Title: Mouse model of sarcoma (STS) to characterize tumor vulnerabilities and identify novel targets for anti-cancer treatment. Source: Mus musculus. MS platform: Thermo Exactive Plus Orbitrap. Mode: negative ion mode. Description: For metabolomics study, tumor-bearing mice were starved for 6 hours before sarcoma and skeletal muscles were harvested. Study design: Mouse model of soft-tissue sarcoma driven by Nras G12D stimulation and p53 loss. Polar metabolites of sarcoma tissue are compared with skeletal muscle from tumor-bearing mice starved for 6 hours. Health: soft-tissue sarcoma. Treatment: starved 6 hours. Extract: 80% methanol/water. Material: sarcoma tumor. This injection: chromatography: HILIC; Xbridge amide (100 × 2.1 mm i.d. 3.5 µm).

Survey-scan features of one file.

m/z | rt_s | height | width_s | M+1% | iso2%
214.940 | 498 | 1.4e4 | 5 | - | -
194.982 | 498 | 1.2e4 | 5 | - | -
181.010 | 498 | 1.1e4 | 8 | - | -
145.051 | 498 | 1.1e4 | 8 | - | -
138.020 | 498 | 1.0e4 | 5 | - | -
213.186 | 498 | 8.9e3 | 5 | - | -
317.147 | 499 | 3.1e4 | 5 | - | -
280.104 | 500 | 1.4e5 | 7 | - | -
258.182 | 500 | 6.5e4 | 6 | - | -
157.087 | 500 | 2.2e4 | 18 | - | -
263.055 | 501 | 1.9e5 | 5 | - | -
383.089 | 501 | 1.5e5 | 8 | - | -
307.090 | 501 | 1.5e5 | 6 | - | -
274.141 | 501 | 1.4e5 | 7 | - | -
634.274 | 501 | 1.1e5 | 3 | - | -
573.147 | 501 | 7.8e4 | 8 | - | -
241.094 | 501 | 6.5e4 | 5 | - | -
137.036 | 501 | 6.1e4 | 6 | - | -
506.142 | 501 | 6.0e4 | 5 | - | -
350.114 | 501 | 5.5e4 | 7 | - | -
361.033 | 501 | 4.4e4 | 7 | - | -
163.099 | 503 | 2.9e5 | 6 | - | -
366.118 | 503 | 1.7e5 | 7 | - | -
367.111 | 503 | 1.7e5 | 6 | - | -
207.089 | 503 | 1.5e5 | 7 | - | -
489.162 | 503 | 1.5e5 | 5 | - | -
266.088 | 503 | 1.2e5 | 9 | - | -
485.129 | 503 | 9.1e4 | 6 | - | -
164.083 | 503 | 7.7e4 | 5 | - | -
129.092 | 503 | 5.9e4 | 18 | - | -
171.103 | 503 | 5.4e4 | 9 | - | -
103.040 | 503 | 2.7e4 | 63 | - | -
411.129 | 503 | 2.3e4 | 8 | - | -
334.126 | 504 | 2.5e5 | 8 | 11 | -
503.178 | 504 | 2.4e5 | 6 | 26 | -
648.290 | 504 | 1.8e5 | 6 | 15 | -
547.211 | 504 | 7.5e4 | 3 | - | -
161.083 | 504 | 5.6e4 | 5 | - | -
178.099 | 505 | 7.6e4 | 7 | - | -
169.075 | 505 | 2.4e4 | 7 | - | -
185.155 | 505 | 2.4e4 | 55 | - | -
586.180 | 505 | 2.2e4 | 6 | - | -
274.177 | 506 | 3.1e5 | 7 | - | -
517.194 | 506 | 2.9e5 | 5 | - | -
397.104 | 506 | 2.0e5 | 6 | - | -
381.127 | 506 | 1.9e5 | 7 | 26 | 32
151.051 | 506 | 1.4e5 | 8 | - | -
662.305 | 506 | 1.3e5 | 6 | 19 | -
426.162 | 506 | 1.1e5 | 7 | - | -
587.163 | 506 | 8.7e4 | 5 | - | -
729.272 | 506 | 8.3e4 | 6 | - | -
499.144 | 506 | 7.4e4 | 7 | - | -
194.057 | 506 | 6.5e4 | 7 | - | -
119.811 | 506 | 2.9e4 | 5 | - | -
503.162 | 507 | 2.7e5 | 6 | 18 | -
323.097 | 507 | 2.4e5 | 9 | 10 | -
563.184 | 507 | 2.4e5 | 6 | - | -
341.109 | 507 | 1.7e5 | 7 | 10 | -
260.125 | 507 | 9.6e4 | 9 | - | -
277.070 | 507 | 9.2e4 | 9 | - | -
601.139 | 507 | 8.0e4 | 5 | - | -
339.072 | 507 | 7.6e4 | 8 | - | -
375.048 | 507 | 6.9e4 | 7 | - | -
425.130 | 507 | 6.7e4 | 5 | - | -
227.202 | 507 | 4.8e4 | 30 | - | -
364.130 | 507 | 4.2e4 | 6 | - | -
599.197 | 507 | 3.3e4 | 5 | - | -
217.119 | 508 | 9.6e4 | 6 | - | -
161.046 | 508 | 9.3e4 | 7 | - | -
126.031 | 508 | 8.8e4 | 50 | - | -
295.072 | 508 | 6.5e4 | 6 | - | -
412.147 | 508 | 6.0e4 | 5 | - | -
221.067 | 508 | 3.5e4 | 5 | - | -
279.095 | 508 | 3.1e4 | 6 | - | -
131.046 | 508 | 2.2e4 | 20 | - | -
183.103 | 508 | 1.4e4 | 25 | - | -
480.184 | 510 | 1.5e5 | 7 | 19 | -
360.078 | 510 | 4.4e4 | 6 | - | -
272.173 | 510 | 3.6e4 | 6 | - | -
148.063 | 510 | 3.2e4 | 8 | - | -
343.100 | 510 | 3.1e4 | 6 | - | -
431.142 | 510 | 2.9e4 | 10 | - | -
104.035 | 510 | 1.4e4 | 24 | - | -
301.089 | 511 | 4.3e4 | 7 | - | -
394.185 | 511 | 4.3e4 | 13 | - | -
129.092 | 511 | 3.1e4 | 45 | - | -
172.142 | 511 | 2.6e4 | 26 | - | -
302.111 | 511 | 1.8e4 | 5 | - | -
165.041 | 511 | 1.8e4 | 25 | - | -
126.056 | 511 | 1.7e4 | 25 | - | -
413.132 | 511 | 1.7e4 | 5 | - | -
228.064 | 511 | 1.7e4 | 13 | - | -
168.991 | 511 | 1.5e4 | 18 | - | -
457.051 | 511 | 1.3e4 | 9 | - | -
236.065 | 511 | 1.3e4 | 24 | - | -
428.027 | 511 | 1.1e4 | 17 | - | -
203.056 | 511 | 1.0e4 | 20 | - | -
195.051 | 512 | 1.2e5 | 11 | - | -
239.017 | 512 | 8.8e4 | 13 | - | -
175.025 | 512 | 7.9e4 | 8 | - | -
